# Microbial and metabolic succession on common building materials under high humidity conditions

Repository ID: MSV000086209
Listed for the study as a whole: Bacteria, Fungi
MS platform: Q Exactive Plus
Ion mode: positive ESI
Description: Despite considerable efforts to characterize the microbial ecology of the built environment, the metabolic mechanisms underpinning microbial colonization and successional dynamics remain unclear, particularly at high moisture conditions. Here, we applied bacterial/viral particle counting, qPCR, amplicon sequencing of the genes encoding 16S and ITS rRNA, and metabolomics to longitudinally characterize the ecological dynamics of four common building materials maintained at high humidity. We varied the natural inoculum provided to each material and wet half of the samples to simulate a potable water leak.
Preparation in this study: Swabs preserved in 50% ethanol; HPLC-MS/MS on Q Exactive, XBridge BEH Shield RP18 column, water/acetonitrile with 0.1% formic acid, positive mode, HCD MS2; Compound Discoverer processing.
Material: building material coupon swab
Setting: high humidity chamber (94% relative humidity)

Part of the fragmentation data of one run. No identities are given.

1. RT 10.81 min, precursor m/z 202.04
strong [> 30 %]: [108.0466 / 175.0347]
medium [10–30 %]: [72.8819 / 80.0512 / 131.0612]

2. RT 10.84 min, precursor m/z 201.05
strong [> 30 %]: [108.0461]
medium [10–30 %]: [72.8817 / 80.0513 / 88.0772 / 90.1027 / 113.8754 / 158.8930 / 159.0504]

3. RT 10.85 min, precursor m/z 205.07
strong [> 30 %]: [149.0251]
medium [10–30 %]: [57.0714 / 121.0302]
weak [≤ 10 %]: [64.9492 / 89.9754 / 113.8742]

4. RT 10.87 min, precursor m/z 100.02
strong [> 30 %]: [55.0558 / 56.9663 / 83.0873]
medium [10–30 %]: [93.0590]
weak [≤ 10 %]: [59.0507 / 61.0795 / 69.0350]

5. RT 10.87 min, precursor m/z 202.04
strong [> 30 %]: [108.0463 / 175.0350]
weak [≤ 10 %]: [78.0660 / 80.0512 / 100.0652 / 176.0406]

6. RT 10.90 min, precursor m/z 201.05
strong [> 30 %]: [108.0463]
medium [10–30 %]: [70.9142 / 77.0168 / 113.8805]

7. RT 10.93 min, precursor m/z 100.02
strong [> 30 %]: [55.0559 / 56.9664 / 83.0872 / 93.0590]
medium [10–30 %]: [58.0302 / 59.0506 / 59.0617 / 81.0589 / 81.0717 / 83.0508]
weak [≤ 10 %]: [58.0666 / 58.9661 / 72.8817 / 89.9780]

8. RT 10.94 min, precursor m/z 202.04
strong [> 30 %]: [108.0462 / 175.0344]
medium [10–30 %]: [80.0510]
weak [≤ 10 %]: [81.0713 / 84.9610 / 89.9798 / 91.0555 / 101.9514 / 103.0220 / 115.0406 / 130.1074 / 180.9526]

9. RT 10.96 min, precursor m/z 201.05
strong [> 30 %]: [108.0462]
medium [10–30 %]: [175.0343]
weak [≤ 10 %]: [80.0512 / 178.9480]

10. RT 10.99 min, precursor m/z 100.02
strong [> 30 %]: [55.0559 / 56.9665 / 83.0873 / 93.0592]
medium [10–30 %]: [58.0666 / 59.0507 / 59.0619 / 69.0349 / 81.0591 / 81.0716 / 83.0508]
weak [≤ 10 %]: [58.0302 / 71.0509 / 72.0464 / 72.8837 / 79.0558 / 80.0512 / 80.9402 / 89.9767]

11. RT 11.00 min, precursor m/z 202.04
strong [> 30 %]: [108.0463 / 175.0347]
medium [10–30 %]: [80.0512 / 110.8693 / 157.0528]

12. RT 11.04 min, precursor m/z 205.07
strong [> 30 %]: [149.0253]
medium [10–30 %]: [57.0715 / 121.0304]
weak [≤ 10 %]: [60.0459 / 65.0402 / 81.0353 / 85.0300 / 89.9784 / 90.0048 / 93.0353 / 111.0458 / 113.8775 / 117.0719 / 150.0291 / 183.2091]

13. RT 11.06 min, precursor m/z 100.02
strong [> 30 %]: [55.0558 / 56.9663 / 83.0872 / 93.0591]
medium [10–30 %]: [58.0302 / 58.0666 / 59.0506 / 59.0618 / 81.0589 / 81.0716]
weak [≤ 10 %]: [78.9178 / 80.0509 / 83.0509 / 90.1189]

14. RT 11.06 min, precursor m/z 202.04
strong [> 30 %]: [80.0513 / 108.0461 / 175.0347]
medium [10–30 %]: [113.8779]
weak [≤ 10 %]: [81.0717 / 84.9612 / 89.0034 / 93.0589 / 131.0623 / 156.8262 / 199.0475]

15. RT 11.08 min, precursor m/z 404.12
strong [> 30 %]: [149.0466 / 150.0461 / 151.0261]
medium [10–30 %]: [151.0438 / 167.0582 / 360.2419 / 361.2448]
weak [≤ 10 %]: [55.0559 / 57.0713 / 57.0796 / 68.9986 / 69.0350 / 81.0717 / 84.0819 / 85.0302 / 97.0301 / 141.0200 / 152.0269 / 153.0225 / 169.0377 / 176.1396 / 284.9409 / 323.9941 / 362.2404]

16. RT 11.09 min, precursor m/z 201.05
strong [> 30 %]: [108.0462 / 175.0346]
medium [10–30 %]: [80.0511]
weak [≤ 10 %]: [57.0712 / 81.0714 / 88.0772 / 89.9770 / 114.9501 / 137.9659]

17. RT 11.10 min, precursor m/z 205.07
strong [> 30 %]: [149.0249]
medium [10–30 %]: [57.0714]
weak [≤ 10 %]: [72.8810 / 121.0300 / 151.9401]

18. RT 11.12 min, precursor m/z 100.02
strong [> 30 %]: [55.0558 / 56.9662 / 59.0620 / 83.0871 / 93.0590]
medium [10–30 %]: [59.0508 / 81.0590 / 81.0716]

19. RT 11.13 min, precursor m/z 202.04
strong [> 30 %]: [108.0461 / 175.0339]
medium [10–30 %]: [80.0510]
weak [≤ 10 %]: [60.9042 / 72.9383 / 89.9754 / 114.9218 / 129.0201 / 137.9656 / 195.7975]

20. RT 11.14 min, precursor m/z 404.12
strong [> 30 %]: [149.0467 / 150.0472 / 151.0257]
medium [10–30 %]: [113.8774 / 233.0316 / 360.2441 / 361.2447 / 362.2441]
weak [≤ 10 %]: [57.9819 / 59.9198 / 81.0716 / 119.0503 / 138.1801 / 152.0270 / 153.0228 / 169.0368 / 173.0139 / 318.0493]

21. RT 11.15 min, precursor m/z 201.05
strong [> 30 %]: [108.0462]
medium [10–30 %]: [95.0872 / 175.0340]
weak [≤ 10 %]: [63.9745 / 67.0558 / 71.0180 / 80.0510 / 81.0719 / 88.0776 / 89.9733 / 102.0932 / 112.1467]

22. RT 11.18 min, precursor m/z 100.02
strong [> 30 %]: [55.0558 / 56.9663 / 83.0872 / 93.0590]
medium [10–30 %]: [58.0667 / 59.0507 / 59.0620 / 69.0353 / 81.0589 / 81.0715 / 83.0507]
weak [≤ 10 %]: [53.0400 / 55.0193 / 56.0510 / 58.0301 / 59.9733 / 69.9225 / 71.0506 / 79.0558 / 80.0511 / 82.0667]

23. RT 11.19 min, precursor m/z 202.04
strong [> 30 %]: [108.0465]
medium [10–30 %]: [63.0007 / 68.0942 / 113.8750 / 120.0271]

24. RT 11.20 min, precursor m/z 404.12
strong [> 30 %]: [149.0467 / 150.0466 / 151.0260]
medium [10–30 %]: [152.0271 / 169.0369 / 360.2432 / 361.2433]
weak [≤ 10 %]: [55.0557 / 67.0560 / 68.9987 / 72.8817 / 74.0980 / 75.0277 / 81.0716 / 84.0828 / 89.9788 / 91.9954 / 95.0872 / 105.0716 / 113.8812 / 127.0050 / 138.1834 / 141.0202 / 151.0441 / 167.0578 / 169.0153 / 171.0321 / 304.1314 / 362.2427]

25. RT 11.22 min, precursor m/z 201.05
strong [> 30 %]: [108.0463 / 175.0352]
medium [10–30 %]: [56.9660 / 67.0557 / 72.8802 / 80.0512 / 88.0773 / 89.9773 / 95.0875]
weak [≤ 10 %]: [81.0035 / 81.0715 / 82.0909 / 130.1637 / 136.1083]

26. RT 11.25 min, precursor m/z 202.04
strong [> 30 %]: [108.0462 / 175.0351]
medium [10–30 %]: [80.0513 / 89.9747 / 168.1741]
weak [≤ 10 %]: [78.0914 / 109.0488 / 138.9166]

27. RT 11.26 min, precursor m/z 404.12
strong [> 30 %]: [149.0468 / 150.0469 / 151.0261 / 360.2408 / 361.2444]
medium [10–30 %]: [151.0438 / 152.0263]
weak [≤ 10 %]: [55.0558 / 74.0979 / 79.0560 / 81.0717 / 85.0302 / 95.0512 / 113.8784 / 137.1244 / 141.0202 / 167.0577 / 169.0386 / 187.0260 / 197.0112 / 215.0212 / 233.0302 / 300.3003]

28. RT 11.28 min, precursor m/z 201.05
strong [> 30 %]: [108.0463 / 175.0346]
medium [10–30 %]: [53.9288 / 57.9656 / 65.9856 / 72.8801 / 80.0509 / 113.8765 / 178.9554]

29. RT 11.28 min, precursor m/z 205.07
strong [> 30 %]: [149.0252]
medium [10–30 %]: [57.0713 / 121.0303]
weak [≤ 10 %]: [72.8774 / 72.8808 / 89.9724 / 113.8718 / 150.0289 / 156.0184 / 166.7988]

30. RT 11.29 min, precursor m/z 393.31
strong [> 30 %]: [69.0715 / 137.0619 / 149.0254 / 150.0291 / 268.1856]
medium [10–30 %]: [55.0557 / 57.0713 / 64.9757 / 67.0559 / 68.1023 / 70.0670 / 81.0716 / 83.0871 / 93.0720 / 94.0669 / 95.0873 / 111.0469 / 116.9472 / 131.0868 / 170.1384 / 209.1214 / 242.9494 / 247.9569 / 253.1625 / 266.2356]

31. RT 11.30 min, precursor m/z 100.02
strong [> 30 %]: [55.0558 / 56.9662 / 83.0873 / 93.0591]
medium [10–30 %]: [58.0667 / 59.0507 / 59.0619 / 69.0353 / 81.0716 / 83.0045 / 83.0504]
weak [≤ 10 %]: [58.0302 / 72.8812 / 77.9319 / 78.9453 / 89.9772]

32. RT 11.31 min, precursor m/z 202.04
strong [> 30 %]: [108.0460 / 175.0344]
medium [10–30 %]: [80.0510]
weak [≤ 10 %]: [89.9766 / 106.9811 / 115.0405 / 131.0444 / 141.1367 / 156.0021]

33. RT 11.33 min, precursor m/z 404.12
strong [> 30 %]: [149.0468 / 150.0465 / 151.0260 / 360.2416 / 361.2450]
medium [10–30 %]: [81.0714 / 151.0435 / 152.0258 / 169.0153 / 169.0372 / 233.0321]
weak [≤ 10 %]: [55.0558 / 67.0559 / 68.9986 / 72.8782 / 74.0979 / 79.0556 / 85.0302 / 95.0511 / 95.0873 / 97.0301 / 113.0250 / 127.0044 / 141.0203 / 145.0163 / 149.1725 / 167.0576 / 168.0587 / 215.0208 / 321.1756 / 362.2441 / 372.1013]

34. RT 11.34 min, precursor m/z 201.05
strong [> 30 %]: [108.0463 / 175.0347]
weak [≤ 10 %]: [72.8778 / 80.0511 / 88.0772 / 89.9763]

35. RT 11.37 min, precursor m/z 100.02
strong [> 30 %]: [55.0558 / 56.9664 / 81.0715 / 83.0872 / 93.0590]
medium [10–30 %]: [58.0665 / 59.0506 / 59.0618 / 69.0349 / 81.0590 / 83.0508]
weak [≤ 10 %]: [56.0508 / 58.0301 / 64.8839 / 71.0510 / 79.0556 / 80.0511 / 89.9771]

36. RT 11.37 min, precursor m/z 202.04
strong [> 30 %]: [108.0461 / 175.0350]
medium [10–30 %]: [65.9243 / 70.9461 / 72.8799 / 80.0508 / 101.8719 / 113.8746 / 115.0401 / 156.8239]

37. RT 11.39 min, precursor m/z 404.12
strong [> 30 %]: [149.0467 / 150.0469 / 151.0258 / 360.2415 / 361.2425]
medium [10–30 %]: [85.0302 / 141.0204 / 151.0437 / 152.0259 / 169.0159 / 233.0327 / 362.2432]
weak [≤ 10 %]: [50.9117 / 55.0557 / 67.0559 / 68.9988 / 72.8820 / 74.0979 / 79.0560 / 81.0717 / 95.0878 / 109.1027 / 111.0095 / 113.0250 / 113.8775 / 127.0044 / 167.0575 / 197.0111 / 215.0219 / 248.2107 / 249.2761 / 314.3830 / 372.1034 / 392.1422]

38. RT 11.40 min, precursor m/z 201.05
strong [> 30 %]: [108.0463]
medium [10–30 %]: [88.0777]
weak [≤ 10 %]: [57.0713 / 57.9421 / 80.0513 / 95.0873 / 113.8750]

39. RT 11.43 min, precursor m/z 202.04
strong [> 30 %]: [108.0461]
medium [10–30 %]: [72.8788 / 109.0499 / 110.8832 / 152.9417 / 175.0350]

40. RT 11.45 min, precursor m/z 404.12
strong [> 30 %]: [141.0202 / 149.0466 / 151.0263 / 361.2432]
medium [10–30 %]: [68.9986 / 81.0716 / 85.0300 / 150.0469 / 152.0275 / 153.0228 / 169.0154 / 215.0213 / 233.0318 / 321.1734 / 360.2411]
weak [≤ 10 %]: [51.8969 / 67.0560 / 69.0718 / 70.0291 / 72.8794 / 79.0561 / 93.0712 / 95.0871 / 99.0458 / 107.0870 / 111.0087 / 113.8782 / 125.0975 / 127.0048 / 136.0517 / 169.0363 / 187.8337 / 197.0112 / 240.0841 / 340.0068 / 372.0989]
